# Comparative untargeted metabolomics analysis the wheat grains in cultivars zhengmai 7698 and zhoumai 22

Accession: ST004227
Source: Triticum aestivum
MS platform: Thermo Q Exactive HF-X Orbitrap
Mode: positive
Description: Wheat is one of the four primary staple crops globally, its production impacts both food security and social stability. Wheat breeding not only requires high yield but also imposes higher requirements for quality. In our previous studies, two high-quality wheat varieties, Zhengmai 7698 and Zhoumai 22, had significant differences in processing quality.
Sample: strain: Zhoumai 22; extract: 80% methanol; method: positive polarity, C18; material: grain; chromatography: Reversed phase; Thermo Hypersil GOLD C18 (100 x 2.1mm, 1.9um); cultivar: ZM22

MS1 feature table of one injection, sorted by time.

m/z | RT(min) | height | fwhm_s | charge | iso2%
571.237 | 5.42 | 4.7e6 | 8 | - | -
342.176 | 5.42 | 4.4e6 | 4 | - | -
127.076 | 5.42 | 4.1e6 | 6 | - | -
563.137 | 5.42 | 3.7e6 | 4 | - | -
219.102 | 5.43 | 1.7e7 | 6 | 1 | -
431.312 | 5.43 | 1.2e7 | 22 | - | -
575.210 | 5.43 | 9.9e6 | 4 | 1 | -
481.263 | 5.43 | 5.7e6 | 4 | - | -
301.127 | 5.43 | 5.4e6 | 5 | - | -
639.206 | 5.43 | 4.8e6 | 4 | - | -
557.127 | 5.43 | 4.6e6 | 4 | - | -
413.121 | 5.44 | 7.6e6 | 4 | - | -
399.142 | 5.44 | 6.4e6 | 5 | - | -
609.181 | 5.44 | 6.0e6 | 5 | 1 | -
435.184 | 5.44 | 5.9e6 | 5 | - | -
573.195 | 5.44 | 5.7e6 | 6 | - | -
831.305 | 5.44 | 5.1e6 | 5 | 1 | -
633.179 | 5.44 | 4.6e6 | 5 | - | -
525.159 | 5.44 | 4.0e6 | 8 | - | -
631.164 | 5.44 | 3.9e6 | 4 | - | -
715.185 | 5.45 | 8.7e6 | 5 | 1 | -
284.147 | 5.45 | 7.3e6 | 5 | - | -
312.165 | 5.45 | 4.8e6 | 5 | - | -
207.138 | 5.46 | 2.0e7 | 8 | 1 | -
325.139 | 5.46 | 1.3e7 | 5 | 1 | -
199.058 | 5.46 | 1.2e7 | 4 | - | -
619.200 | 5.46 | 1.1e7 | 7 | 1 | -
263.139 | 5.46 | 8.3e6 | 14 | - | -
513.139 | 5.46 | 8.1e6 | 5 | 1 | -
469.169 | 5.46 | 6.9e6 | 5 | - | -
297.167 | 5.46 | 6.8e6 | 23 | - | -
223.142 | 5.46 | 6.1e6 | 4 | - | -
354.145 | 5.46 | 5.2e6 | 4 | - | -
341.139 | 5.46 | 5.0e6 | 9 | - | -
379.091 | 5.46 | 4.2e6 | 5 | - | -
387.163 | 5.46 | 4.0e6 | 16 | - | -
405.239 | 5.46 | 3.9e6 | 21 | - | -
329.158 | 5.46 | 3.9e6 | 10 | - | -
493.170 | 5.46 | 3.8e6 | 7 | - | -
525.289 | 5.46 | 3.7e6 | 4 | - | -
603.205 | 5.47 | 1.9e7 | 5 | 1 | -
206.082 | 5.47 | 1.6e7 | 4 | - | -
347.121 | 5.47 | 1.2e7 | 4 | - | -
485.106 | 5.47 | 1.1e7 | 5 | 1 | -
351.106 | 5.47 | 9.9e6 | 6 | - | -
265.141 | 5.47 | 9.4e6 | 28 | - | -
592.225 | 5.47 | 6.1e6 | 4 | - | -
419.171 | 5.47 | 5.9e6 | 17 | - | -
569.320 | 5.47 | 5.7e6 | 5 | 2 | -
227.187 | 5.47 | 5.4e6 | 5 | - | -
149.096 | 5.47 | 4.8e6 | 23 | - | -
385.161 | 5.47 | 4.2e6 | 4 | - | -
281.136 | 5.47 | 4.2e6 | 27 | - | -
271.115 | 5.47 | 4.1e6 | 10 | - | -
291.084 | 5.47 | 4.0e6 | 5 | - | -
343.081 | 5.47 | 3.9e6 | 5 | - | -
427.280 | 5.48 | 2.8e7 | 19 | 1 | -
330.110 | 5.48 | 8.8e6 | 5 | - | -
433.113 | 5.48 | 8.2e6 | 5 | - | -
295.152 | 5.48 | 6.3e6 | 42 | - | -
305.136 | 5.48 | 6.1e6 | 13 | - | -
515.191 | 5.48 | 6.1e6 | 4 | - | -
561.158 | 5.48 | 5.4e6 | 5 | - | -
205.086 | 5.48 | 4.8e6 | 8 | - | -
371.149 | 5.48 | 4.5e6 | 19 | - | -
361.147 | 5.49 | 1.1e7 | 5 | - | -
183.099 | 5.49 | 9.2e6 | 8 | - | -
521.221 | 5.49 | 8.0e6 | 5 | 1 | -
513.159 | 5.49 | 6.2e6 | 4 | - | -
579.386 | 5.49 | 3.8e6 | 9 | - | -
449.263 | 5.50 | 2.9e7 | 17 | 1 | -
545.200 | 5.50 | 1.0e7 | 5 | 1 | -
421.184 | 5.50 | 9.5e6 | 5 | - | -
527.153 | 5.50 | 8.1e6 | 4 | 1 | -
335.134 | 5.50 | 7.2e6 | 5 | - | -
571.323 | 5.50 | 6.6e6 | 6 | 1 | -
239.126 | 5.50 | 5.3e6 | 30 | - | -
381.189 | 5.50 | 4.9e6 | 33 | - | -
175.148 | 5.50 | 4.8e6 | 11 | - | -
665.386 | 5.50 | 4.1e6 | 8 | - | -
445.170 | 5.51 | 2.2e7 | 5 | 1 | -
193.086 | 5.51 | 1.7e7 | 15 | - | -
159.102 | 5.51 | 1.5e7 | 5 | - | -
179.107 | 5.51 | 8.7e6 | 13 | - | -
555.328 | 5.51 | 7.5e6 | 5 | 1 | -
799.279 | 5.51 | 5.0e6 | 6 | 1 | -
437.096 | 5.51 | 5.0e6 | 4 | - | -
593.305 | 5.51 | 3.8e6 | 6 | - | -
453.246 | 5.52 | 8.3e6 | 5 | - | -
639.192 | 5.52 | 8.0e6 | 4 | - | -
401.122 | 5.52 | 6.3e6 | 13 | - | -
657.323 | 5.52 | 5.7e6 | 6 | 1 | -
411.128 | 5.52 | 5.6e6 | 4 | - | -
235.094 | 5.52 | 5.4e6 | 14 | - | -
404.155 | 5.52 | 5.3e6 | 4 | - | -
767.252 | 5.52 | 4.4e6 | 6 | - | -
369.133 | 5.52 | 4.3e6 | 16 | - | -
183.066 | 5.53 | 1.8e7 | 5 | - | -
829.290 | 5.53 | 1.6e7 | 6 | 1 | -
497.143 | 5.53 | 6.0e6 | 5 | - | -
